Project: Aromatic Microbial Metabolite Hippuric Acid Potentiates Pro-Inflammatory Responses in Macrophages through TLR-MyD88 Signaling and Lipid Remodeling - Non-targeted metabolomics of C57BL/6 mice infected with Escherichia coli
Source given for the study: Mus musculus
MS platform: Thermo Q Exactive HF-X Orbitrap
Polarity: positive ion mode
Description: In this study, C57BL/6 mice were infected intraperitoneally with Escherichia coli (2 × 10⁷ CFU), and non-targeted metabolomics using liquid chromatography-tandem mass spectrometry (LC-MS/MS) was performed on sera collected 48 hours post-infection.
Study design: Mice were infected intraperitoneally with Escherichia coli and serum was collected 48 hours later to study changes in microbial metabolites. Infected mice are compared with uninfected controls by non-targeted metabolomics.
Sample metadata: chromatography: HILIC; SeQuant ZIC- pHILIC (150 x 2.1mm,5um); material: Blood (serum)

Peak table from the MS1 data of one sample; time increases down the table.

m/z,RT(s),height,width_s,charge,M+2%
418.8691,1022,1.1e5,28,-,-
176.9671,1023,3.6e5,28,-,-
193.9930,1023,1.8e5,49,-,-
410.0415,1023,1.1e5,12,-,-
374.9177,1025,2.9e6,135,-,-
217.9983,1025,1.2e6,155,-,-
114.0892,1025,1.4e5,40,-,-
550.8819,1026,9.6e5,122,-,-
125.0382,1026,1.6e5,24,-,-
327.0787,1026,1.1e5,6,-,-
165.0550,1026,1.1e5,44,-,-
171.1132,1027,5.0e6,61,-,-
239.1395,1027,4.1e6,44,-,-
538.1634,1028,1.4e5,125,-,-
246.1705,1028,1.3e5,42,-,-
111.0556,1028,1.2e5,120,-,-
212.0898,1030,6.8e5,28,-,-
176.1286,1034,1.1e5,9,-,-
95.9969,1035,1.1e5,18,-,-
61.0400,1036,1.8e6,34,-,-
217.1075,1037,4.6e6,11,-,-
172.1336,1037,2.4e6,19,-,-
173.0813,1037,1.3e6,9,-,-
79.0214,1039,1.5e6,17,-,-
131.0706,1039,1.2e5,62,-,-
195.1232,1040,7.6e5,65,-,-
574.8400,1040,2.1e5,121,-,-
193.9932,1040,1.8e5,31,-,-
107.0494,1040,1.3e5,108,-,-
596.8220,1040,1.2e5,37,-,-
162.0765,1040,1.0e5,93,-,-
212.1014,1042,6.4e5,58,-,-
200.1286,1042,1.1e5,83,-,-
611.1854,1042,1.0e5,57,-,-
212.0989,1043,1.8e6,8,-,-
173.0813,1043,1.4e6,49,-,-
194.0033,1043,2.0e5,48,-,-
210.1341,1043,1.2e5,167,-,-
128.0709,1043,1.2e5,163,-,-
223.1698,1043,1.0e5,78,-,-
70.0654,1044,1.2e5,35,-,-
212.1132,1046,1.6e5,34,-,-
105.0702,1046,1.6e5,22,-,-
287.2221,1046,1.1e5,12,-,-
296.9717,1047,1.6e5,131,-,-
219.1961,1047,1.1e5,103,-,-
416.8739,1048,2.6e5,117,-,-
392.2881,1048,1.6e5,59,-,-
176.9533,1048,1.2e5,43,-,-
136.0621,1048,1.2e5,114,-,-
112.0760,1048,1.1e5,14,-,-
151.0280,1048,1.0e5,22,-,-
429.0894,1050,1.7e5,31,-,-
176.9912,1050,1.4e5,122,-,-
181.1591,1050,1.1e5,80,-,-
76.0759,1050,1.0e5,82,-,-
217.1076,1051,4.5e6,24,-,-
125.0376,1051,1.2e5,19,-,-
146.1179,1052,2.1e5,180,-,-
430.8375,1052,1.3e5,60,-,-
239.1395,1054,4.5e6,27,-,-
193.9934,1054,1.9e5,35,-,-
116.0790,1054,1.1e5,102,-,-
226.1079,1054,1.1e5,46,-,-
129.0913,1055,1.3e6,186,-,-
396.8877,1055,3.0e5,137,-,-
244.1185,1055,1.0e5,52,-,-
176.9679,1056,4.1e5,15,-,-
195.1384,1056,1.2e5,58,-,-
176.9522,1056,1.2e5,128,-,-
110.1049,1056,1.1e5,70,-,-
172.1336,1057,2.1e6,5,-,-
144.1023,1057,1.4e5,58,-,-
161.0813,1059,1.1e5,76,-,-
212.0902,1060,6.8e5,40,-,-
105.0702,1060,1.8e5,76,-,-
147.1019,1060,1.5e5,101,-,-
212.1078,1060,1.2e5,39,-,-
79.0214,1061,1.7e6,24,-,-
74.0602,1061,1.5e6,63,-,-
166.1078,1061,1.3e5,154,-,-
187.1333,1061,1.2e5,150,-,-
194.0032,1062,1.6e5,18,-,-
106.0866,1062,1.2e5,175,-,-
58.0654,1062,1.2e5,50,-,-
130.0502,1063,1.6e5,105,-,-
227.2011,1063,1.3e5,51,-,-
125.0381,1063,1.3e5,19,-,-
447.1176,1064,1.2e5,100,-,-
399.2511,1064,1.2e5,8,-,-
130.0947,1064,1.1e5,78,-,-
217.1075,1065,4.4e6,15,-,-
100.0760,1065,1.1e6,104,-,-
145.1227,1067,1.2e5,144,-,-
59.0607,1068,1.8e6,8,-,-
193.9932,1068,1.9e5,46,-,-
207.1747,1068,1.1e5,8,-,-
176.9672,1069,3.9e5,32,-,-
81.0172,1069,1.1e5,138,-,-
136.1336,1069,1.1e5,51,-,-
152.1285,1071,4.4e6,61,-,-
212.1003,1071,5.2e5,28,-,-
212.1127,1071,1.3e5,41,-,-
86.0603,1072,1.3e6,9,-,-
194.0036,1072,1.8e5,22,-,-
132.0659,1072,1.3e5,178,-,-
180.0870,1072,1.0e5,50,-,-
177.9750,1073,4.4e5,154,-,-
246.1340,1073,1.1e5,48,-,-
195.1021,1074,2.3e5,177,-,-
393.9079,1074,1.3e5,36,-,-
172.1336,1076,2.0e6,20,-,-
59.0607,1076,1.7e6,5,-,-
79.0214,1076,1.5e6,6,-,-
244.1184,1076,1.2e5,69,-,-
171.1132,1077,5.1e6,50,-,-
239.1065,1077,2.9e5,141,-,-
726.8470,1078,2.7e5,106,-,-
178.9759,1079,5.3e5,148,-,-
354.9399,1079,2.6e5,118,-,-
212.1206,1079,2.4e5,74,-,-
125.1077,1079,1.7e5,213,-,-
251.0006,1079,1.2e5,126,-,-
85.0591,1079,1.1e5,79,-,-
172.1336,1080,2.2e6,29,-,-
86.0603,1080,1.4e6,26,-,-
212.0700,1080,2.2e5,91,-,-
273.9179,1080,1.7e5,82,-,-
342.2028,1080,1.1e5,59,-,-
212.0897,1081,6.9e5,23,-,-
176.9671,1081,3.9e5,25,-,-
398.8758,1081,3.2e5,137,-,-
213.0926,1081,2.7e5,144,-,-
218.1392,1081,1.4e5,147,-,-
102.0553,1081,1.2e5,169,-,-
79.0214,1082,1.7e6,9,-,-
136.0219,1082,1.4e6,66,-,-
104.1073,1082,5.3e5,9,-,-
176.0923,1082,1.4e5,155,-,-
88.0396,1082,1.4e5,34,-,-
217.1075,1083,4.3e6,22,-,-
74.0602,1083,1.2e6,10,-,-
168.0693,1085,2.3e5,63,-,-
728.8085,1085,1.3e5,59,-,-
174.1606,1085,1.0e5,87,-,-
212.0902,1086,7.4e5,20,-,-
369.9622,1086,3.3e5,121,-,-
125.0382,1086,1.3e5,14,-,-
98.0603,1086,1.1e5,111,-,-
117.9598,1086,1.0e5,46,-,-
212.0905,1087,6.1e5,10,-,-
574.8275,1087,2.9e5,106,-,-
191.1283,1088,1.2e5,36,-,-
572.8511,1089,2.0e5,54,-,-
242.1584,1089,1.4e5,156,-,-
110.1048,1089,1.0e5,59,-,-
61.0399,1090,1.9e6,11,-,-
214.1022,1090,1.5e5,67,-,-
171.1132,1091,5.2e6,12,-,-
79.0214,1091,1.7e6,11,-,-
191.1112,1091,1.6e5,122,-,-
97.1015,1091,1.3e5,23,-,-
99.0556,1091,1.1e5,91,-,-
74.0602,1093,1.4e6,17,-,-
53.0235,1094,7.6e5,102,-,-
236.9508,1094,2.0e5,101,-,-
104.0457,1094,1.5e5,74,-,-
114.0553,1095,1.2e5,85,-,-
150.1129,1095,1.2e5,178,-,-
59.0607,1096,1.8e6,20,-,-
528.9001,1096,1.2e6,117,-,-
227.1282,1096,1.1e5,137,-,-
195.0883,1097,6.2e5,174,-,-
257.9781,1097,4.6e5,103,-,-
212.1129,1097,1.8e5,27,-,-
194.0027,1097,1.6e5,50,-,-
61.0400,1098,1.6e6,28,-,-
290.9445,1098,2.1e5,104,-,-
100.0396,1099,2.0e5,87,-,-
566.8467,1099,1.2e5,83,-,-
199.9876,1100,3.2e5,138,-,-
704.8643,1100,3.1e5,75,-,-
196.0025,1100,3.0e5,148,-,-
210.0800,1100,2.8e5,145,-,-
232.1912,1100,1.4e5,93,-,-
190.1442,1100,1.3e5,126,-,-
223.0642,1100,1.2e5,161,-,-
281.9949,1100,1.0e5,78,-,-
123.0406,1102,9.7e5,150,-,-
394.8919,1102,4.3e5,107,-,-
253.9650,1102,2.4e5,117,-,-
146.0815,1102,1.3e5,57,-,-
152.1285,1103,4.3e6,23,-,-
173.0813,1103,1.3e6,42,-,-
236.9385,1103,2.7e5,112,-,-
95.9969,1103,1.1e5,92,-,-
107.0706,1104,1.2e6,6,-,-
212.1057,1104,2.1e5,35,-,-
188.1650,1104,1.4e5,145,-,-
284.9616,1104,1.1e5,23,-,-
79.0214,1105,1.6e6,18,-,-
212.0990,1105,1.5e6,6,-,-
59.0607,1105,1.5e6,6,-,-
74.0602,1105,1.3e6,14,-,-
212.1028,1105,6.2e5,9,-,-
217.1804,1105,2.7e5,330,-,-
212.1049,1105,2.1e5,11,-,-
114.0938,1105,1.6e5,12,-,-
100.0246,1105,1.3e5,54,-,-
120.0659,1105,1.2e5,39,-,-
159.1020,1105,1.1e5,108,-,-
198.9537,1106,5.2e6,15,-,-
99.0807,1106,2.8e5,183,-,-
58.0647,1106,1.2e5,139,-,-
194.9953,1106,1.1e5,63,-,-
171.1132,1107,5.1e6,10,-,-
86.0603,1107,1.3e6,8,-,-
176.9752,1107,3.4e5,45,-,-
219.9947,1107,1.8e5,90,-,-
125.0381,1107,1.6e5,24,-,-
227.2011,1107,1.1e5,40,-,-
239.1395,1110,5.0e6,59,-,-
172.1336,1110,2.0e6,6,-,-
59.0607,1110,1.7e6,28,-,-
212.0898,1110,7.4e5,23,-,-
99.0443,1110,3.1e5,203,-,-
410.9469,1110,1.2e5,94,-,-
171.1132,1113,5.1e6,10,-,-
125.1005,1113,2.1e5,49,-,-
193.9940,1113,1.5e5,7,-,-
217.1075,1114,4.2e6,8,-,-
176.9773,1114,2.8e5,24,-,-
552.8455,1115,4.6e5,108,-,-
291.6405,1115,2.5e5,118,-,-
353.9390,1116,2.8e5,100,-,-
280.9942,1117,7.3e5,136,-,-
212.1206,1117,2.4e5,56,-,-
125.0381,1117,1.3e5,7,-,-
251.0006,1117,1.1e5,23,-,-
164.1367,1117,1.1e5,91,-,-
152.1285,1119,4.4e6,11,-,-
124.0972,1119,4.3e6,124,-,-
212.0772,1119,1.6e5,100,-,-
165.0550,1119,1.2e5,24,-,-
87.0556,1119,1.1e5,56,-,-
131.0706,1119,1.1e5,61,-,-
162.1128,1120,5.8e5,5,-,-
120.0239,1120,1.7e5,54,-,-
171.1132,1121,5.2e6,7,-,-
212.1015,1121,6.5e5,56,-,-
176.9762,1121,3.4e5,63,-,-
392.9156,1121,1.7e5,70,-,-
431.9092,1121,1.4e5,28,-,-
97.0287,1121,1.3e5,103,-,-
409.8533,1121,1.3e5,77,-,-
176.9901,1121,1.2e5,139,-,-
164.1649,1121,1.2e5,66,-,-
239.9675,1122,3.2e5,90,-,-
408.8553,1122,1.6e5,20,-,-
190.1442,1122,1.3e5,43,-,-
235.9669,1123,1.6e6,123,-,-
259.9669,1123,6.0e5,136,-,-
213.0953,1123,5.0e5,143,-,-
196.0808,1123,4.4e5,170,-,-
550.8694,1123,3.3e5,84,-,-
315.9423,1123,2.9e5,134,-,-
60.0559,1123,2.4e5,42,-,-
125.0381,1123,1.3e5,9,-,-
180.0659,1123,1.1e5,105,-,-
74.0602,1124,1.4e6,17,-,-
300.6458,1124,2.5e5,50,-,-
411.9185,1124,2.1e5,109,-,-
199.0970,1124,1.4e5,33,-,-
212.1132,1124,1.3e5,32,-,-
226.1078,1124,1.3e5,77,-,-
58.0653,1124,1.2e5,68,-,-
393.9205,1127,2.6e5,74,-,-
143.0707,1127,1.6e5,146,-,-
393.9079,1127,1.2e5,47,-,-
152.1285,1128,4.1e6,14,-,-
139.0182,1128,3.4e5,152,-,-
374.9055,1128,3.1e5,95,-,-
256.1911,1128,2.1e5,60,-,-
144.1022,1128,1.2e5,32,-,-
212.0906,1129,8.1e5,6,-,-
214.0996,1129,6.8e5,145,-,-
143.0399,1129,4.8e5,119,-,-
160.1336,1129,3.0e5,112,-,-
415.9317,1129,1.7e5,57,-,-
728.8231,1129,1.4e5,56,-,-
275.9132,1129,1.3e5,113,-,-
136.1336,1129,1.2e5,50,-,-
552.8581,1130,4.8e5,77,-,-
252.9934,1130,1.8e5,69,-,-
376.8937,1131,6.1e5,82,-,-
193.9934,1131,1.8e5,23,-,-
584.8196,1131,1.3e5,91,-,-
158.9611,1132,7.6e5,142,-,-
176.9677,1132,3.5e5,43,-,-
105.0700,1132,1.4e5,7,-,-
176.9681,1133,4.2e5,10,-,-
164.0672,1133,2.7e5,154,-,-
371.1018,1133,1.8e5,144,-,-
124.0414,1133,1.7e5,36,-,-
282.9917,1133,1.3e5,129,-,-
239.1395,1134,5.2e6,55,-,-
53.0231,1134,8.9e5,33,-,-
174.1605,1134,1.1e5,34,-,-
141.0512,1136,1.8e5,85,-,-
129.0549,1136,1.3e5,111,-,-
296.9177,1136,1.3e5,81,-,-
198.9537,1137,4.3e6,24,-,-
255.9451,1137,2.3e5,91,-,-
119.0399,1138,6.6e5,90,-,-
212.1211,1138,2.0e5,22,-,-
115.9644,1139,2.6e5,136,-,-
264.1599,1139,1.3e5,149,-,-
82.0140,1139,1.2e5,77,-,-
157.9889,1140,3.5e5,158,-,-
212.0717,1140,2.1e5,145,-,-
302.9761,1140,2.0e5,19,-,-
156.9910,1141,7.1e5,159,-,-
158.9865,1141,3.1e5,121,-,-
117.9598,1141,1.4e5,40,-,-
122.0066,1141,1.2e5,18,-,-
97.9916,1142,3.0e5,136,-,-
173.1289,1144,2.4e5,137,-,-
250.0515,1144,2.0e5,34,-,-
236.9095,1144,1.6e5,28,-,-
438.8561,1144,1.6e5,26,-,-
109.1015,1145,2.7e6,7,-,-
141.1277,1145,1.3e5,168,-,-
436.8695,1145,1.2e5,18,-,-
283.1657,1145,1.1e5,9,-,-
197.0173,1147,1.5e5,26,-,-
176.1286,1147,1.1e5,52,-,-
400.2448,1148,3.5e5,18,-,-
174.1493,1148,2.4e5,47,-,-
294.2068,1148,2.4e5,15,-,-
187.1445,1148,1.7e5,19,-,-
261.1603,1148,1.4e5,13,-,-
203.1072,1148,1.2e5,15,-,-
238.1442,1148,1.1e5,16,-,-
220.9356,1149,1.1e6,27,-,-
200.1730,1149,2.2e5,25,-,-
418.8817,1149,1.8e5,25,-,-
374.8951,1149,1.6e5,32,-,-
121.0651,1149,1.3e5,185,-,-
181.1591,1149,1.3e5,31,-,-
281.2479,1149,1.2e5,10,-,-
253.2166,1149,1.2e5,17,-,-
181.0863,1149,1.2e5,39,-,-
194.1180,1150,1.3e6,185,-,-
280.1629,1150,1.2e6,16,-,-
296.2589,1150,6.1e5,13,1,-
205.0864,1150,5.0e5,17,-,-
242.9176,1150,4.2e5,25,-,-
211.1698,1150,3.4e5,22,-,-
170.1180,1150,2.3e5,17,-,-
275.2585,1150,2.1e5,13,-,-
258.9204,1150,2.0e5,18,-,-
244.2276,1150,1.9e5,17,-,-
414.8875,1150,1.7e5,25,-,-
295.2466,1150,1.7e5,14,-,-
149.0271,1150,1.3e5,14,-,-
310.2381,1150,1.3e5,15,-,-
57.0702,1150,1.2e5,34,-,-
299.2587,1150,1.2e5,10,-,-
269.2479,1150,1.2e5,9,-,-
264.8994,1150,1.2e5,21,-,-
291.2435,1150,1.1e5,8,-,-
293.1751,1150,1.1e5,11,-,-
306.3007,1150,1.1e5,11,-,-
247.2274,1150,1.0e5,14,-,-
81.0701,1152,4.3e5,32,-,-
121.0287,1152,3.2e5,21,-,-
271.9755,1152,2.0e5,127,-,-
272.2588,1152,1.8e5,13,-,-
114.0938,1152,1.7e5,14,-,-
151.1485,1152,1.2e5,38,-,-
420.8576,1152,1.2e5,27,-,-
248.2014,1152,1.1e5,11,-,-
177.1278,1153,2.3e5,27,-,-
169.1339,1153,1.4e5,21,-,-
234.1857,1154,6.3e5,16,-,-
173.1176,1154,4.6e5,26,-,-
193.1593,1154,2.7e5,18,-,-
194.1544,1154,1.7e5,15,-,-
175.1486,1154,1.3e5,22,-,-
312.2537,1154,1.3e5,14,-,-
198.1492,1154,1.2e5,16,-,-
221.1177,1154,1.2e5,18,-,-
70.0654,1154,1.1e5,14,-,-
410.0415,1154,1.1e5,30,-,-
318.3007,1154,1.1e5,9,-,-
217.1075,1155,5.1e6,39,-,-
228.1963,1155,2.6e6,15,1,-
278.2484,1155,1.8e6,11,1,-
155.1070,1155,1.4e6,30,1,-
228.2327,1155,1.3e6,13,1,-
